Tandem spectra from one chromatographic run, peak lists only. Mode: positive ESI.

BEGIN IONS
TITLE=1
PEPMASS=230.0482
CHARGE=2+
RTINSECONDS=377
55.055 23
58.996 161
70.066 45
81.034 22
83.014 31
86.061 23
98.061 41
100.022 48
115.022 46
126.055 99
138.055 27
140.071 45
184.043 539
184.095 57
194.081 40
202.054 26
212.092 66
230.048 999
END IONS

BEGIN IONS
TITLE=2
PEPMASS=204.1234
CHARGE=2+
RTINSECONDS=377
56.050 76
69.071 61
112.112 102
158.118 999
204.123 217
END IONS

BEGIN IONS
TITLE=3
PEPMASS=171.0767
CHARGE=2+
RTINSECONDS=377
55.055 91
58.066 999
79.055 45
81.058 45
95.061 41
96.069 169
96.081 131
97.077 63
113.108 76
114.092 52
122.097 40
125.071 222
153.139 72
154.123 172
171.077 616
END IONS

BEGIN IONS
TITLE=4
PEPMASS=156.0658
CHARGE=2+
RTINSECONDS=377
55.019 57
58.066 48
65.040 49
68.050 44
82.066 107
96.045 240
109.053 168
110.061 374
110.072 124
114.055 131
115.051 43
128.071 42
138.055 999
156.066 612
END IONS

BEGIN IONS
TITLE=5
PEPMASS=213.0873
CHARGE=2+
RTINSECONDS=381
104.050 139
109.077 43
110.080 57
124.040 64
132.044 133
134.024 58
136.039 83
150.055 136
152.071 44
168.030 48
178.050 778
196.061 999
END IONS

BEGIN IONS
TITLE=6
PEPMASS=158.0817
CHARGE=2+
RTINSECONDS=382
55.055 58
70.041 97
70.066 999
76.040 90
83.086 69
98.060 125
112.076 765
112.113 196
115.055 56
116.071 204
117.058 66
130.065 72
140.070 172
143.073 894
158.082 538
END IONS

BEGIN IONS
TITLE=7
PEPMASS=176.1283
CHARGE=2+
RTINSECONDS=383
55.055 60
56.050 47
70.066 113
71.050 79
74.061 60
85.066 102
88.076 71
112.077 74
112.113 115
130.065 580
130.086 364
130.123 999
134.082 59
158.082 88
176.128 391
END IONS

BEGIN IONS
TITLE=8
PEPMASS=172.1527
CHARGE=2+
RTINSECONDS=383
58.066 114
59.069 50
69.058 52
83.074 117
97.072 41
114.067 320
126.092 999
172.153 337
END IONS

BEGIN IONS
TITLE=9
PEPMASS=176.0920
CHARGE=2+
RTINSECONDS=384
55.055 62
70.066 116
71.050 55
74.061 48
85.066 80
88.076 50
112.076 66
112.113 144
116.071 42
130.065 498
130.087 378
130.123 999
134.082 54
158.081 85
176.092 129
END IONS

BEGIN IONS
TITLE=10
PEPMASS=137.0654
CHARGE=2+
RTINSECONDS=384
71.061 6
86.358 6
91.781 5
92.025 6
93.028 6
94.041 8
95.044 8
110.036 5
119.036 8
120.040 97
137.066 999
END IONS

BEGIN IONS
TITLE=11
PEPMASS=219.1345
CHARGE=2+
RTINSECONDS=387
56.050 147
72.082 344
74.061 999
118.086 188
173.129 261
201.123 150
219.134 336
END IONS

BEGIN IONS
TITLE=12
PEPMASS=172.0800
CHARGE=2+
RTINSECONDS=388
58.066 105
59.069 56
83.074 113
97.072 119
114.067 130
126.092 999
172.080 656
END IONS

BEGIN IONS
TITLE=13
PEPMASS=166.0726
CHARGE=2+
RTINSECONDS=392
55.030 5
67.030 6
69.046 12
79.030 8
94.041 11
96.056 11
107.024 16
120.081 7
124.051 54
142.061 8
149.046 119
166.073 999
END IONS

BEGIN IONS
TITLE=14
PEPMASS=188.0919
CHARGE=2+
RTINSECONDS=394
60.045 136
70.066 136
83.050 93
84.045 233
84.081 127
99.045 115
112.076 196
124.076 280
128.071 113
129.055 156
142.068 152
142.086 198
142.123 239
146.060 125
152.071 259
170.081 834
170.117 274
188.092 999
END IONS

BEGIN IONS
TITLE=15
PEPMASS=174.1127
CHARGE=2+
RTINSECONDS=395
68.050 119
70.066 86
86.060 157
87.045 425
88.076 234
96.045 109
97.029 72
110.097 88
114.055 551
128.071 168
132.077 41
138.055 69
138.091 215
156.065 334
156.102 999
174.113 933
END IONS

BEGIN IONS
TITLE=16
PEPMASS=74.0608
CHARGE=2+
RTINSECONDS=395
56.050 883
57.034 372
74.061 999
END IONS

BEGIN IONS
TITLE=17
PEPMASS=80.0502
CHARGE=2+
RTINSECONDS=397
53.040 15
80.050 999
END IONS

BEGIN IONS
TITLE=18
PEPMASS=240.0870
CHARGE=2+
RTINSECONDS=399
67.055 13
94.066 61
106.066 12
114.067 131
120.081 12
122.061 48
123.068 184
126.067 58
138.055 20
148.076 18
150.055 182
166.086 22
176.070 30
194.081 236
195.065 11
204.066 13
222.073 35
240.087 999
END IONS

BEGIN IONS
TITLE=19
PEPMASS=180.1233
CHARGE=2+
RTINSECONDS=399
56.050 30
70.066 59
74.061 40
88.076 59
100.076 10
102.092 8
117.055 17
118.087 122
119.073 17
120.081 10
132.102 16
133.052 40
134.097 81
144.102 24
145.050 27
162.092 17
162.113 82
180.123 999
END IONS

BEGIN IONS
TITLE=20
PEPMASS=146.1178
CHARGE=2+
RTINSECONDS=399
56.050 52
69.071 67
72.082 70
82.066 128
84.045 90
86.061 297
100.076 999
100.113 977
110.061 42
128.071 57
146.118 243
END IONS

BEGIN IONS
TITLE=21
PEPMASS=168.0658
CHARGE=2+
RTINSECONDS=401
67.055 36
78.968 93
94.066 63
96.045 41
108.045 53
120.011 31
122.060 281
123.068 78
124.076 16
140.071 129
150.055 395
150.988 33
168.065 999
END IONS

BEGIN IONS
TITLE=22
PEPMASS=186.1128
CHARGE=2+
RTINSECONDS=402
55.055 124
82.066 335
86.061 54
113.059 75
114.067 999
122.061 72
124.076 97
128.071 992
140.071 68
140.082 139
144.066 74
150.055 58
168.066 103
168.078 66
168.102 270
186.113 841
END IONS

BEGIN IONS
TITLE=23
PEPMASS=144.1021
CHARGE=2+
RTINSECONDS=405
55.019 41
55.055 49
56.050 92
70.066 116
81.071 49
84.045 43
98.061 516
98.097 999
144.102 612
END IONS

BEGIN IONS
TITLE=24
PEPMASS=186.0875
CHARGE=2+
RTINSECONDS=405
55.055 90
82.066 303
98.061 46
113.059 54
114.067 950
122.061 61
124.076 67
126.055 51
128.071 999
140.071 51
140.082 155
150.055 45
168.064 150
168.078 62
168.102 146
186.088 611
END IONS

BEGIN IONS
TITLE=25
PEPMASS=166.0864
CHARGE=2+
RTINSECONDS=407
103.055 169
120.081 999
124.051 124
149.025 44
149.046 210
END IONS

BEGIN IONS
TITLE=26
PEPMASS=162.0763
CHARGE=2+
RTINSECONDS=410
56.050 184
58.066 124
72.045 85
74.061 282
84.045 444
90.056 45
98.061 77
102.056 456
116.071 170
120.066 519
126.056 135
144.066 999
162.077 190
END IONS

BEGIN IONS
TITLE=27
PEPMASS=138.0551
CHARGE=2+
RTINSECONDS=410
78.034 32
93.058 8
94.066 112
96.045 181
124.039 29
138.055 999
END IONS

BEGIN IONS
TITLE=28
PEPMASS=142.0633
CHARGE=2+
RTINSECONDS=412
69.054 57
95.061 274
96.064 999
97.072 906
98.080 73
124.059 142
END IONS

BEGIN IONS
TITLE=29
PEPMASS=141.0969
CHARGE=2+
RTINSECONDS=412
68.050 48
95.061 999
96.069 725
97.077 58
123.056 105
END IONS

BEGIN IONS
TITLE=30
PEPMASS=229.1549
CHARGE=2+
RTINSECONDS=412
58.066 34
60.082 17
68.050 11
70.066 235
96.081 29
114.056 15
142.086 70
188.074 18
229.155 999
END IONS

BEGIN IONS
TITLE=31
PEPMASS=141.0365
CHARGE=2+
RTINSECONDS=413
68.050 54
95.061 999
96.069 783
97.077 76
123.055 105
END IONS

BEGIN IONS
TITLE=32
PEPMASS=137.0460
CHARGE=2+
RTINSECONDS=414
55.030 20
73.427 7
76.608 6
76.663 5
77.938 5
82.041 19
83.728 6
83.781 6
83.791 6
91.890 5
91.950 5
94.041 49
110.035 94
119.035 71
121.778 5
137.046 999
END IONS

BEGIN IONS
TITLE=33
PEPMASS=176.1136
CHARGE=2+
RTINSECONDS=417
111.082 188
129.105 999
158.080 49
176.114 91
END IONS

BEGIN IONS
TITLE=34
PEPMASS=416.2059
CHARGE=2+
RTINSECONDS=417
73.029 78
107.049 187
111.044 20
118.042 30
121.029 207
146.037 45
165.055 353
174.031 47
181.065 35
192.042 40
207.065 93
239.070 24
251.091 314
271.097 32
357.133 499
416.207 999
END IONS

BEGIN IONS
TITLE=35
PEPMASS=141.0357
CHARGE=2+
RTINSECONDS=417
68.050 48
95.061 999
96.069 853
97.076 79
123.055 118
END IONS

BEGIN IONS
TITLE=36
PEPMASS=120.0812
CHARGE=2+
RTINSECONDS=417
74.061 21
91.055 47
93.071 66
95.050 24
103.055 355
105.045 16
120.081 999
END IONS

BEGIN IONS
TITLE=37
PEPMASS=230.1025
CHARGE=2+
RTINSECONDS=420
70.066 73
71.069 50
84.045 30
87.045 128
98.060 41
114.066 18
122.060 29
124.076 14
126.055 30
144.065 37
152.070 55
170.081 86
184.095 29
188.091 35
194.081 51
200.092 15
212.092 331
230.102 999
END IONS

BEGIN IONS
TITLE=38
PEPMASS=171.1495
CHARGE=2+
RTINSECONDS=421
55.055 50
58.066 474
72.045 69
80.050 20
89.072 68
95.061 76
96.069 184
96.081 56
97.041 23
97.077 41
108.081 21
125.071 203
125.108 115
153.066 184
153.139 44
154.123 51
171.149 999
END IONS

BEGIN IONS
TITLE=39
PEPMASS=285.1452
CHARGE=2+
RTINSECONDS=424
56.050 25
79.055 6
82.066 15
94.065 7
110.061 7
111.045 7
124.039 6
135.056 7
138.055 20
149.071 27
151.087 15
156.077 8
161.071 14
197.092 51
226.130 43
241.081 24
270.121 75
285.145 999
END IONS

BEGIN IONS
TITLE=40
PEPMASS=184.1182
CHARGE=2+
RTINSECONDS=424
57.034 481
75.045 686
93.055 288
101.061 49
108.045 97
119.071 145
122.061 114
123.068 40
124.040 42
131.070 175
138.055 140
148.040 41
148.076 44
149.081 155
166.052 233
166.069 219
166.087 589
167.091 999
END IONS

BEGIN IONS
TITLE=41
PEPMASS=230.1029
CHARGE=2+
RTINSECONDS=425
70.066 62
71.069 34
72.045 17
87.045 113
96.045 15
98.061 62
114.066 39
122.060 37
126.055 43
144.065 44
152.070 44
170.081 88
184.096 33
188.091 35
194.080 58
212.091 350
230.102 999
END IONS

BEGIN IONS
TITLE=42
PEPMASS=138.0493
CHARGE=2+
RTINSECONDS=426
55.030 55
78.035 164
94.040 60
94.066 620
95.044 165
96.045 999
110.035 94
111.032 42
111.039 303
120.040 295
124.040 161
END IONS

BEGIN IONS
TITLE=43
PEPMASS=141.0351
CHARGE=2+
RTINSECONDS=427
68.050 68
95.061 999
96.069 937
97.077 69
123.056 122
END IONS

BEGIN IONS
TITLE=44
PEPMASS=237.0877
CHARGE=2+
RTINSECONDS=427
118.065 77
120.081 40
146.060 66
148.075 65
148.112 119
175.123 187
192.065 999
237.087 72
END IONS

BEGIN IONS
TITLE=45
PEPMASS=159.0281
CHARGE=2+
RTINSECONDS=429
58.939 47
70.066 572
77.400 50
77.945 48
80.824 57
80.871 47
80.878 48
84.588 51
88.568 62
92.836 45
96.231 45
97.065 51
113.071 49
113.079 78
114.066 312
115.065 82
115.070 548
159.028 999
END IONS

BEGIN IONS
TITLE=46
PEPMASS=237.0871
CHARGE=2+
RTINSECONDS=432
118.066 73
120.081 56
130.065 41
146.060 69
147.068 42
148.076 88
148.112 195
175.123 389
192.066 999
237.086 85
END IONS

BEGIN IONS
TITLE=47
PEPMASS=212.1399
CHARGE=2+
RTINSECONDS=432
58.066 228
59.050 55
68.050 129
72.082 190
88.076 50
90.092 119
95.061 66
109.076 999
123.011 139
166.098 82
168.069 51
168.150 576
194.079 91
END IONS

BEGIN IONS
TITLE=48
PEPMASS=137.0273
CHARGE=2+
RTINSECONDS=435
55.019 314
55.030 155
65.006 128
67.030 69
73.029 294
82.041 232
94.041 498
110.035 999
119.017 149
119.036 915
END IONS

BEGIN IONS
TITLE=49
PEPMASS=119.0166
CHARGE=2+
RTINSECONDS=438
55.019 999
119.016 167
END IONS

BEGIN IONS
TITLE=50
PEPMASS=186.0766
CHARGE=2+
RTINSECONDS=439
55.055 79
82.066 285
109.053 47
114.067 67
122.060 271
128.071 999
138.055 93
150.055 108
168.065 187
186.074 251
END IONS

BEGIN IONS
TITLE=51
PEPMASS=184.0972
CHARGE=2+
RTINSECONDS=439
59.050 31
75.045 47
76.726 14
83.859 12
108.045 117
110.060 17
122.060 137
126.055 54
138.055 47
139.063 15
140.072 14
141.065 35
156.088 58
166.050 44
166.069 115
166.086 74
167.091 64
184.097 999
END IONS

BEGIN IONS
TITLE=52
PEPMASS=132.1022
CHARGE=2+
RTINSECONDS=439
58.066 112
59.074 128
86.097 999
132.102 623
END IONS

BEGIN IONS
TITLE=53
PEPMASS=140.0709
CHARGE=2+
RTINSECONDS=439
96.045 473
122.060 29
140.071 999
END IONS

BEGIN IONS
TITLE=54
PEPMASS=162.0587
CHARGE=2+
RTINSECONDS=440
70.066 58
73.012 41
74.007 305
74.024 47
74.061 79
84.045 116
102.056 143
116.053 999
116.107 87
120.012 289
120.066 88
126.055 65
144.066 145
144.102 41
145.032 44
162.058 864
END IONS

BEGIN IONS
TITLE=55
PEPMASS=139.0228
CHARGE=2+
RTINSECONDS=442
55.019 459
56.966 83
58.935 53
67.002 248
73.029 462
79.055 173
80.354 59
80.367 49
81.045 479
84.117 51
84.171 51
92.111 999
93.071 83
97.065 56
107.877 58
121.012 233
122.072 238
139.022 74
END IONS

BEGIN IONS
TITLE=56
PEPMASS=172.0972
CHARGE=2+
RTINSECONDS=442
68.050 357
99.068 205
114.055 999
126.092 159
154.069 51
172.097 342
END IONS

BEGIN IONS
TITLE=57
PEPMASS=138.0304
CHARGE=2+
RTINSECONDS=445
55.019 447
56.022 999
65.006 339
73.029 497
74.033 914
74.677 135
77.945 133
77.956 131
77.962 145
77.986 132
89.120 138
91.108 154
95.044 158
96.045 138
110.061 146
111.039 456
120.020 579
120.040 348
END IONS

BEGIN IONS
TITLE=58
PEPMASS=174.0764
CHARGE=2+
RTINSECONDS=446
82.066 315
84.045 378
86.061 64
110.060 73
128.017 71
128.071 320
156.066 999
156.102 138
174.076 592
END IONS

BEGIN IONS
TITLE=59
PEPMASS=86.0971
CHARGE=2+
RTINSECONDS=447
54.123 81
58.066 83
69.071 71
70.692 77
71.065 81
71.087 76
71.232 112
74.146 83
74.296 110
77.355 75
77.402 91
77.562 84
77.567 102
80.821 72
84.564 73
86.097 999
88.575 79
97.645 71
END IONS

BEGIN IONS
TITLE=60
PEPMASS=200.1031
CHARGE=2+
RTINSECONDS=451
86.061 30
87.045 106
111.056 34
114.066 39
137.071 27
154.098 264
159.076 29
182.093 392
200.104 999
END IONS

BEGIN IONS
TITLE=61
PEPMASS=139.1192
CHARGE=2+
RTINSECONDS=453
55.019 60
73.029 49
92.111 999
139.119 54
END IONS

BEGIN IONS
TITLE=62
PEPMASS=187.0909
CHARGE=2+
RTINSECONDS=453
70.066 56
72.045 12
87.056 56
88.059 47
96.213 11
110.056 32
116.071 150
122.060 35
123.064 150
129.074 26
139.058 57
141.085 39
151.058 33
159.096 30
169.068 53
169.083 14
169.097 39
187.093 999
END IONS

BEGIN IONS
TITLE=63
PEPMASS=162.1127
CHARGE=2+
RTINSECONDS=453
70.066 77
74.007 330
74.061 40
84.045 131
89.039 51
98.097 104
102.056 165
116.053 999
116.107 490
120.012 315
144.045 174
144.065 60
144.102 43
145.032 53
162.113 250
END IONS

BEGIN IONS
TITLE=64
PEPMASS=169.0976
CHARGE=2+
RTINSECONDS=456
134.060 415
152.071 999
169.097 201
END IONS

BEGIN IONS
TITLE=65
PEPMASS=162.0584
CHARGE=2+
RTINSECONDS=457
55.055 19
70.066 21
74.007 72
74.061 16
84.045 66
89.039 66
98.097 35
102.056 73
106.066 12
116.053 228
116.107 224
120.012 71
120.066 14
134.060 28
144.045 186
144.064 29
144.102 15
162.056 999
END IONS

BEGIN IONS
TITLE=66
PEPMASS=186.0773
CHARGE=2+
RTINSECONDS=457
69.046 175
72.045 224
87.056 999
109.053 143
115.051 358
122.060 983
138.055 352
140.082 699
150.055 235
158.093 510
168.063 391
168.077 231
END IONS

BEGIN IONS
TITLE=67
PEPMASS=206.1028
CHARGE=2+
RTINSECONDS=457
53.040 49
74.061 83
80.050 256
85.053 132
86.061 46
108.045 690
112.076 96
115.064 96
142.087 114
146.082 159
158.082 312
160.039 46
160.098 95
160.133 46
170.081 407
178.050 193
188.092 999
206.102 556
END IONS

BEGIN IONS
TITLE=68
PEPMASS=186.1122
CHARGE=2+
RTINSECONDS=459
69.046 227
72.045 210
87.056 999
109.053 157
115.051 312
122.060 777
138.055 326
140.082 643
150.055 161
158.093 515
168.063 222
168.080 228
END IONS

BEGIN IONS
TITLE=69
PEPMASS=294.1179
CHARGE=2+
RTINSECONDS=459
69.034 53
81.035 40
84.045 162
96.045 295
97.029 53
98.061 68
126.055 267
138.055 999
144.066 190
168.066 409
186.076 498
276.108 510
END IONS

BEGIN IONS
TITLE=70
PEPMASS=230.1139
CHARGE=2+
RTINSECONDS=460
70.066 31
71.050 100
114.067 44
166.098 17
184.108 202
194.082 12
212.090 31
230.114 999
END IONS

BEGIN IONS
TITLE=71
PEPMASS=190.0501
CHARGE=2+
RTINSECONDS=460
116.050 76
144.045 139
144.102 139
162.055 999
END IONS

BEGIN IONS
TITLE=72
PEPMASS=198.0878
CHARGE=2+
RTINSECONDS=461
70.066 49
83.061 137
93.045 112
95.061 66
110.072 999
134.060 53
140.035 44
152.082 504
156.077 437
162.056 49
180.065 87
180.078 136
198.089 372
END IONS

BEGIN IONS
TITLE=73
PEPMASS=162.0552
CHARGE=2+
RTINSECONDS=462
74.007 8
79.055 7
84.045 17
89.039 69
98.097 8
102.056 10
106.066 10
107.050 13
116.050 126
116.107 62
120.012 8
134.060 39
144.045 177
144.066 10
162.055 999
END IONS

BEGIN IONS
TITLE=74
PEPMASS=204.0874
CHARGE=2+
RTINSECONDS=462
68.050 124
84.045 341
94.066 58
112.076 57
114.055 123
130.050 198
140.070 58
142.050 198
158.081 43
168.065 51
186.076 999
204.087 264
END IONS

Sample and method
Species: Homo sapiens
Instrument: Thermo Q Exactive HF hybrid Orbitrap
Study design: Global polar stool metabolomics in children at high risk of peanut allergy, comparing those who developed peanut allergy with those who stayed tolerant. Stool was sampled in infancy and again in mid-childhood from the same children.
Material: feces
Clinical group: not peanut allergic (tolerant)
This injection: allergic infant: Tolerant 8 yrs; chromatography: HILIC; SeQuant ZIC-pHILIC (150 x 2.1 mm,5um)
Dataset: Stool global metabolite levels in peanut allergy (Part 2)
